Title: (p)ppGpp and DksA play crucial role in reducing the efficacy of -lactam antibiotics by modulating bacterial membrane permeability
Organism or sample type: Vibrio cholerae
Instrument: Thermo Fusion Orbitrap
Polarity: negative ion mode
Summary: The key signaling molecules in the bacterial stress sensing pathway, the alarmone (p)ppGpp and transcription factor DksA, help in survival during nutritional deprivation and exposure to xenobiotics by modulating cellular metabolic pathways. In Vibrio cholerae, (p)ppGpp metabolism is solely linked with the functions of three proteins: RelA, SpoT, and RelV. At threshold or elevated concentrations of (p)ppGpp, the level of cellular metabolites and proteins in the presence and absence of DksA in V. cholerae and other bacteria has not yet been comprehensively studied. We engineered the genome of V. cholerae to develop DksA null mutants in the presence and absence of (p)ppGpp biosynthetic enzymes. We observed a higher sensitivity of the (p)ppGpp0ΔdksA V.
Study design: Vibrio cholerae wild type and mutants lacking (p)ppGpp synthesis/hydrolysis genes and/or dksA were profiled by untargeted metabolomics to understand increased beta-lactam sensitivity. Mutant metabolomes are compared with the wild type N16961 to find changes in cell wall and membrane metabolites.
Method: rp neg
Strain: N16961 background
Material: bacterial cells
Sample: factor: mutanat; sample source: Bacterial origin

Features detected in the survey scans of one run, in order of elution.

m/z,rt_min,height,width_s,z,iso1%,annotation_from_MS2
129.9756,8.91,2.7e5,300,-,-,
326.9886,8.91,1.7e5,37,1,6,
102.9566,8.91,1.1e5,226,-,-,
242.9437,8.91,9.6e4,238,-,-,
387.0262,8.91,6.3e4,46,-,-,
238.9318,8.91,5.9e4,164,-,-,
401.0056,8.91,4.6e4,46,-,-,
268.9858,8.91,4.1e4,23,-,-,
197.9632,8.91,4.0e4,234,-,-,
748.1742,8.94,2.2e5,5,1,48,
405.0167,8.94,1.1e5,45,1,8,
281.0027,8.94,4.6e4,18,-,-,
418.9962,8.94,4.4e4,43,-,-,
306.9193,8.97,5.3e4,96,-,-,
329.0039,8.97,4.1e4,32,-,-,
433.0117,8.97,3.6e4,50,-,-,
391.0011,9.00,1.5e5,41,1,10,
384.9355,9.00,7.4e4,146,-,-,
253.1083,9.00,6.3e4,7,-,-,C13H17O5-
386.9900,9.00,4.4e4,44,-,-,
284.9968,9.00,3.8e4,55,-,-,
251.0926,9.03,2.1e5,7,-,-,
344.9792,9.03,8.9e4,14,-,-,
320.9980,9.03,5.8e4,44,-,-,
306.9984,9.03,5.7e4,36,-,-,
361.0102,9.03,5.7e4,32,-,-,
278.9873,9.03,4.8e4,21,-,-,
451.0024,9.03,4.0e4,37,-,-,
256.9856,9.06,1.5e5,7,-,-,
259.0012,9.06,9.0e4,11,-,-,
437.0230,9.06,6.4e4,39,-,-,
280.9827,9.06,5.9e4,11,-,-,
353.0043,9.06,4.6e4,59,-,-,
356.9995,9.06,4.1e4,39,-,-,
343.0040,9.06,4.1e4,11,-,-,
419.0324,9.06,3.7e4,43,-,-,
300.9919,9.09,3.9e4,46,-,-,
332.9980,9.09,3.7e4,61,-,-,
423.0073,9.12,1.2e5,39,-,-,
376.9855,9.12,1.0e5,28,-,-,
215.1289,9.12,6.0e4,7,-,-,
374.9900,9.12,4.3e4,32,-,-,
104.9537,9.12,3.7e4,272,-,-,
316.9480,9.15,1.4e5,146,-,-,
282.9824,9.15,1.2e5,11,-,-,
408.9917,9.15,1.0e5,39,-,-,
305.0030,9.15,6.6e4,36,-,-,
469.0292,9.15,6.1e4,48,-,-,
328.9881,9.15,5.4e4,11,-,-,
226.9661,9.15,5.4e4,197,-,-,
452.9230,9.15,5.0e4,130,-,-,
346.9944,9.15,4.7e4,25,-,-,
465.0179,9.15,3.6e4,41,-,-,
455.0136,9.18,9.7e4,43,-,-,
338.9886,9.18,5.7e4,41,-,-,
370.9949,9.18,5.2e4,55,-,-,
382.9948,9.18,4.0e4,50,-,-,
302.9874,9.18,3.8e4,53,-,-,
451.0386,9.18,3.6e4,48,-,-,
468.9929,9.18,3.6e4,48,-,-,
314.9886,9.21,2.4e5,9,-,-,
274.9762,9.21,1.2e5,9,-,-,
440.9979,9.21,1.1e5,41,1,10,
360.9942,9.21,5.6e4,9,-,-,
403.0011,9.21,4.6e4,53,-,-,
385.0105,9.21,4.0e4,61,-,-,
426.9823,9.21,4.0e4,39,-,-,
193.0870,9.24,6.8e5,7,-,-,C11H13O3-
240.9906,9.24,4.3e4,48,-,-,
253.1447,9.27,4.4e5,9,-,-,
207.1027,9.27,2.2e5,7,-,-,
251.0926,9.27,2.0e5,7,-,-,
487.0198,9.27,8.8e4,41,-,-,
350.9887,9.27,4.6e4,57,-,-,
325.0091,9.27,4.4e4,30,-,-,
500.9991,9.27,4.2e4,50,-,-,
318.9824,9.27,4.1e4,45,-,-,
505.0105,9.30,9.5e4,43,-,-,
473.0041,9.30,8.5e4,45,-,-,
379.0007,9.30,5.7e4,36,-,-,
435.0073,9.30,4.9e4,48,-,-,
334.9935,9.30,4.3e4,45,-,-,
501.0355,9.30,4.2e4,45,-,-,
415.0011,9.30,3.6e4,55,-,-,
322.9936,9.33,7.4e4,43,-,-,
324.9890,9.33,4.7e4,32,-,-,
467.0135,9.33,4.6e4,50,-,-,
356.9793,9.33,4.0e4,43,-,-,
248.9606,9.36,2.0e5,174,-,-,
537.0168,9.36,6.8e4,41,-,-,
342.9996,9.36,6.1e4,27,-,-,
458.9887,9.36,6.1e4,41,-,-,
519.0261,9.36,5.7e4,45,-,-,
337.0092,9.36,4.8e4,34,-,-,
298.9934,9.36,4.4e4,12,-,-,
394.9762,9.36,4.4e4,12,-,-,
483.0085,9.36,3.7e4,62,-,-,
515.0145,9.36,3.7e4,57,-,-,
417.0168,9.36,3.7e4,55,-,-,
499.0198,9.36,3.6e4,53,-,-,
375.0060,9.36,3.6e4,34,-,-,
533.0050,9.36,3.5e4,61,-,-,
354.9998,9.39,7.3e4,34,-,-,
490.9948,9.39,6.6e4,48,-,-,
396.9912,9.39,5.2e4,34,-,-,
388.9856,9.39,3.9e4,50,-,-,
420.2506,9.44,1.5e7,7,1,25,C22H34N3O5-
374.2451,9.44,2.6e6,7,-,-,C21H32N3O3-
437.2406,9.44,5.6e5,9,-,-,
410.2219,9.44,5.0e5,9,-,-,
785.4743,9.44,1.4e5,7,-,-,
506.1964,9.47,7.0e4,7,-,-,
812.4934,9.47,4.9e4,7,-,-,
375.0525,9.50,1.5e5,5,-,-,
293.1760,9.53,1.9e6,7,1,18,
361.1634,9.53,2.0e5,5,-,-,
309.1707,9.53,7.5e4,5,-,-,
523.0011,9.53,7.1e4,48,-,-,
555.0073,9.53,7.0e4,45,-,-,
392.9967,9.53,4.2e4,25,-,-,
517.0104,9.53,4.2e4,50,-,-,
432.9917,9.53,3.9e4,46,-,-,
464.9979,9.53,3.5e4,55,-,-,
551.0324,9.56,4.2e4,48,-,-,
447.1345,9.59,5.1e5,5,-,-,
180.9731,9.59,1.1e5,348,-,-,
372.9905,9.59,8.0e4,23,-,-,
360.9904,9.59,5.5e4,20,-,-,
437.0028,9.59,4.4e4,30,-,-,
587.0135,9.62,7.4e4,41,-,-,
619.0198,9.62,6.9e4,36,-,-,
569.0229,9.62,6.1e4,45,-,-,
340.9841,9.62,6.0e4,34,-,-,
572.9980,9.62,5.9e4,34,-,-,
601.0293,9.62,5.8e4,39,-,-,
449.1501,9.62,5.2e4,12,-,-,
452.9980,9.62,4.8e4,53,-,-,
583.0386,9.62,4.7e4,41,-,-,
502.9950,9.62,4.1e4,48,-,-,
419.0123,9.62,3.9e4,30,-,-,
470.9887,9.62,3.7e4,45,-,-,
583.0021,9.62,3.5e4,52,-,-,
285.1263,9.65,2.4e5,5,-,-,C14H22O4P-
605.0043,9.65,5.7e4,34,-,-,
651.0263,9.65,4.9e4,34,-,-,
540.9918,9.65,4.3e4,45,-,-,
194.0823,9.68,1.3e6,5,-,-,C10H12NO3-
146.9658,9.68,3.0e5,43,-,-,
323.2593,9.68,1.4e5,11,1,23,C20H35O3-
485.0042,9.68,4.7e4,54,-,-,
535.0012,9.68,3.8e4,43,-,-,
549.0167,9.71,4.0e4,50,-,-,
291.1604,9.74,1.6e5,5,-,-,C17H23O4-
637.0104,9.74,6.3e4,37,-,-,
669.0169,9.74,5.0e4,34,-,-,
599.0136,9.74,4.7e4,36,-,-,
581.0230,9.74,4.2e4,34,-,-,
683.0323,9.74,3.7e4,30,-,-,
469.0091,9.74,3.5e4,32,-,-,
390.9811,9.77,4.6e4,21,-,-,
824.4678,9.77,3.5e4,46,-,-,
633.0356,9.80,4.3e4,32,-,-,
622.9949,9.80,3.9e4,36,-,-,
615.0084,9.80,3.6e4,46,-,-,
655.0013,9.83,4.2e4,34,-,-,
567.0073,9.86,4.3e4,36,-,-,
584.9980,9.86,3.8e4,36,-,-,
353.2158,9.89,5.8e4,43,-,-,C20H33O3S-
422.3278,9.92,6.0e5,7,1,26,
266.1035,9.92,2.2e5,5,-,-,
215.1653,9.98,2.1e5,5,-,-,C12H23O3-
233.1548,10.04,4.9e5,7,-,-,
295.1375,10.04,7.9e4,16,-,-,
283.1375,10.13,1.5e5,9,1,17,C15H23O3S-
293.1796,10.13,9.3e4,9,-,-,
313.2386,10.13,9.2e4,7,-,-,
850.4832,10.13,5.7e4,21,1,51,
714.5082,10.16,2.1e6,36,1,44,
782.4957,10.16,1.9e5,25,1,47,C40H74NNaO10P-
645.4506,10.16,1.1e5,50,1,42,PA 32:1; C35H67O8P [M-H]-
787.4748,10.16,9.7e4,53,1,42,
773.5343,10.16,4.1e4,57,1,48,
241.1810,10.19,2.5e5,5,-,-,C14H25O3-
158.9784,10.22,1.1e5,337,-,-,
266.1480,10.28,5.0e4,11,-,-,
265.1481,10.31,1.7e7,9,1,13,C12H26O4S [M-H]-
333.1354,10.31,3.8e5,9,1,13,
350.1256,10.31,9.6e4,9,-,-,
401.1228,10.31,6.6e4,9,-,-,
307.1586,10.34,3.5e4,7,-,-,
351.2906,10.37,4.8e4,11,1,20,
250.1450,10.40,2.3e5,11,-,-,
309.1531,10.40,1.8e5,18,1,19,
424.2471,10.40,1.6e5,7,-,-,
299.2591,10.40,8.4e4,9,-,-,
297.1532,10.42,1.4e7,11,1,17,C16H25O3S-
365.1405,10.42,3.7e5,11,1,17,C17H26NaO5S-
433.1279,10.42,7.9e4,11,1,21,
382.1307,10.42,3.9e4,11,-,-,
276.1607,10.45,4.2e5,5,-,-,C16H22NO3-
704.4877,10.45,7.3e4,21,1,42,
243.1967,10.48,1.2e5,5,-,-,
450.2628,10.54,1.2e6,7,1,23,
473.2827,10.54,1.8e5,14,1,29,
297.2436,10.54,8.6e4,7,-,-,
745.5026,10.57,6.8e5,83,1,42,PG 34:2; C40H75O10P [M-H]-
693.4713,10.57,6.7e5,53,1,42,
717.4715,10.57,3.1e5,55,1,39,PG 32:2; C38H71O10P [M-H]-
747.5195,10.57,1.5e5,69,-,-,PG 34:1; C40H77O10P [M-H]-
756.4801,10.57,1.2e5,35,1,40,
309.1745,10.60,2.0e6,9,1,14,
643.4347,10.60,6.0e4,41,1,41,
377.1617,10.60,4.3e4,7,-,-,
269.2124,10.66,1.3e6,7,1,18,
323.1686,10.66,1.6e5,20,1,21,C18H27O3S-
321.1741,10.66,6.1e4,9,-,-,
379.1561,10.72,4.2e5,14,1,19,C18H28NaO5S-
481.2573,10.72,2.7e5,20,1,25,LPG 16:1; C22H43O9P [M-H]-
447.1436,10.72,4.8e4,14,1,27,
311.0999,10.72,4.2e4,12,-,-,
311.1688,10.75,2.6e7,14,1,19,C17H27O3S-
275.1689,10.75,7.0e5,11,1,14,C14H27O3S-
353.2004,10.78,6.7e5,9,1,16,
362.2467,10.78,1.6e5,5,-,-,
311.2356,10.78,5.5e4,12,-,-,
691.4558,10.84,7.2e4,64,-,-,PG 30:1; C36H69O10P [M-H]-
421.2267,10.87,4.6e5,7,1,20,
397.2266,10.87,3.6e5,9,1,17,
716.5242,10.87,3.0e5,44,1,46,PE 34:1; C39H76NO8P [M-H]-
690.4986,10.87,1.5e5,35,-,-,
754.4644,10.90,6.9e4,14,1,44,
686.4769,10.93,1.7e6,14,1,41,
730.4644,10.96,1.5e5,25,1,38,C36H70NNaO10P-
441.2529,10.96,1.2e5,9,1,21,
662.4769,10.99,3.3e6,21,1,40,
660.4613,11.02,3.0e5,30,1,37,
485.2792,11.02,4.3e4,9,-,-,
293.1794,11.05,3.5e6,9,1,15,C14H29O4S-
478.2940,11.05,6.0e4,9,-,-,
452.2783,11.08,1.1e6,7,1,23,LPE 16:0; C21H44NO7P [M-H]-
271.2280,11.08,9.6e4,5,-,-,
325.1845,11.10,1.9e7,16,1,21,C18H29O3S-
988.6693,11.10,3.5e4,12,1,52,
337.1842,11.13,5.7e4,25,1,21,
393.1718,11.16,2.2e5,16,1,19,C19H30NaO5S-
68.9955,11.19,4.1e4,164,-,-,
478.2940,11.22,7.5e5,7,1,25,LPE 18:1; C23H46NO7P [M-H]-
369.2201,11.22,3.8e4,7,1,21,
690.5088,11.25,4.5e5,14,1,43,PE 32:0; C37H74NO8P [M-H]-
297.2437,11.25,1.2e5,7,-,-,
742.5397,11.25,6.1e4,37,1,40,
719.4871,11.31,2.6e6,50,1,43,PG 32:1; C38H73O10P [M-H]-
714.5082,11.31,4.0e5,16,1,42,PE 34:2; C39H74NO8P [M-H]-
658.4456,11.31,1.1e5,11,1,36,PE 30:2; C35H66NO8P [M-H]-
748.5228,11.31,7.4e4,21,-,-,
271.2280,11.31,6.5e4,7,-,-,
787.4748,11.31,6.5e4,18,1,37,
728.5239,11.31,5.4e4,18,1,44,
671.4661,11.31,5.2e4,23,1,42,
754.4644,11.31,5.1e4,14,1,46,
349.2418,11.34,3.6e4,14,-,-,
409.2362,11.40,2.1e5,7,1,19,C19H38O7P-
337.2057,11.43,3.8e5,11,1,16,
483.2730,11.49,3.8e5,9,1,24,LPG 16:0; C22H45O9P [M-H]-
351.2906,11.49,2.9e5,7,1,23,
339.2001,11.52,5.9e6,18,1,20,
407.1876,11.52,4.6e4,23,1,21,
435.2519,11.61,1.6e5,9,1,21,LPA 18:1; C21H41O7P [M-H]-
688.4927,11.64,6.7e6,34,1,42,
381.2318,11.67,1.5e5,11,1,20,
756.4800,11.70,3.0e5,37,1,41,
226.9949,11.70,6.0e4,76,-,-,C5H2F7O2-
176.9980,11.70,4.7e4,130,-,-,
509.2887,11.75,1.6e5,9,1,26,
144.9917,11.75,4.0e4,212,-,-,
824.4677,11.79,5.0e4,20,1,71,
130.9924,11.79,4.8e4,107,-,-,
714.5082,11.81,6.5e5,18,1,41,PE 34:2; C39H74NO8P [M-H]-
158.9784,11.81,1.6e5,69,-,-,
818.4506,11.81,1.2e5,18,1,46,
645.4506,11.81,6.8e4,48,1,37,PA 32:1; C35H67O8P [M-H]-
751.4884,11.81,6.0e4,34,1,40,
787.4748,11.81,5.4e4,21,1,44,
886.4382,11.81,5.2e4,14,1,36,
194.9886,11.81,4.8e4,76,-,-,C4HF6O2-
115.9205,11.84,6.5e5,66,-,-,
130.9440,11.84,3.9e5,66,-,-,
132.9233,11.84,1.2e5,66,-,-,
110.9756,11.84,7.7e4,62,-,-,
116.9207,11.84,7.1e4,73,-,-,
425.2581,11.84,5.1e4,13,1,25,
99.9256,11.84,3.6e4,68,-,-,
174.9560,11.87,1.6e6,34,1,3,
100.9334,11.87,3.6e5,66,-,-,
144.9233,11.87,6.2e4,64,-,-,
131.9442,11.87,4.1e4,69,-,-,
101.9336,11.87,4.1e4,64,-,-,
117.9285,11.87,3.9e4,80,-,-,
304.9142,11.90,2.1e5,19,1,6,
288.9367,11.90,5.5e4,25,1,14,
372.9016,11.93,9.8e4,21,1,7,
146.9612,11.93,9.1e4,32,-,-,
662.4779,11.93,6.0e4,13,1,37,
162.8390,11.93,5.2e4,16,-,-,
321.9044,11.93,4.7e4,20,-,-,
160.8420,11.93,4.6e4,19,-,-,
166.9243,11.93,4.3e4,26,-,-,
799.4540,11.93,4.0e4,23,1,43,
164.9272,11.96,1.3e5,28,-,-,
136.8721,11.96,7.7e4,16,-,-,
178.8650,11.96,6.2e4,18,-,-,
170.8332,11.99,4.9e5,14,1,6,
242.9437,11.99,3.5e5,37,-,-,
168.8362,11.99,3.3e5,14,-,-,
191.9462,11.99,2.0e5,32,-,-,
174.8290,11.99,1.1e5,14,-,-,
259.9339,11.99,9.6e4,32,-,-,
440.8892,11.99,7.7e4,27,1,10,
180.8620,11.99,6.8e4,18,-,-,
197.8522,11.99,6.3e4,14,-,-,
232.9148,11.99,5.0e4,29,-,-,
174.8272,11.99,4.9e4,16,1,17,
508.8765,11.99,4.7e4,25,-,-,
300.9024,11.99,4.1e4,28,-,-,
310.9312,12.02,1.5e5,37,1,5,
134.8751,12.02,5.8e4,18,-,-,
195.8552,12.02,5.7e4,14,-,-,
154.9327,12.02,4.2e4,34,-,-,
368.8899,12.02,3.8e4,34,-,-,
208.9365,12.02,3.7e4,34,-,-,
226.9661,12.05,5.8e4,60,1,15,
543.2133,12.05,5.2e4,27,1,23,
198.9227,12.05,4.1e4,30,-,-,
121.9439,12.05,3.5e4,36,-,-,
378.9187,12.08,1.2e5,36,-,-,
102.9566,12.08,1.0e5,66,-,-,
119.9468,12.08,9.8e4,83,-,-,
215.9218,12.08,4.8e4,27,-,-,
327.9213,12.11,5.1e4,36,-,-,
395.9089,12.14,4.4e4,35,-,-,
446.9061,12.20,5.7e4,35,1,10,
128.9594,12.20,4.7e4,78,-,-,
514.8935,12.23,4.0e4,34,-,-,
248.9606,12.29,1.5e5,62,-,-,
238.9318,12.29,4.3e4,50,-,-,
265.9508,12.29,4.0e4,67,-,-,
316.9481,12.32,8.9e4,58,1,7,
333.9383,12.32,4.5e4,59,-,-,
384.9356,12.32,4.1e4,60,-,-,
145.9307,12.47,3.7e4,21,-,-,
152.9784,12.53,3.8e4,18,-,-,
145.9306,12.56,4.2e4,7,-,-,
122.0246,12.59,4.8e4,14,-,-,
93.0077,12.59,4.7e4,23,-,-,
230.9559,12.61,4.5e4,61,-,-,
115.9205,12.67,5.7e4,7,-,-,
132.8677,12.82,6.1e4,34,-,-,
115.9205,12.82,5.2e4,9,-,-,
93.0077,12.85,4.2e4,14,-,-,
96.9694,12.85,3.6e4,66,-,-,
111.0198,12.88,4.9e4,18,-,-,
122.0246,12.91,4.9e4,12,-,-,
111.0198,13.03,4.8e4,34,-,-,
115.9205,13.18,3.8e4,43,-,-,
190.9284,13.30,2.7e5,7,-,-,
146.9385,13.30,1.8e5,7,-,-,
189.8580,13.30,1.4e5,7,-,-,
214.8800,13.30,8.0e4,7,-,-,
258.9160,13.30,4.7e4,7,-,-,
207.9186,13.30,4.6e4,7,-,-,
326.9036,13.30,3.9e4,7,-,-,
197.8898,13.30,3.8e4,7,-,-,
180.8996,13.30,3.6e4,7,-,-,
150.9827,13.45,5.6e4,55,-,-,
96.9694,13.45,4.3e4,23,-,-,
101.0242,13.56,3.9e4,18,-,-,
122.0246,13.65,5.1e4,45,-,-,
96.9694,13.80,3.9e4,18,-,-,
93.0077,13.89,4.6e4,12,-,-,
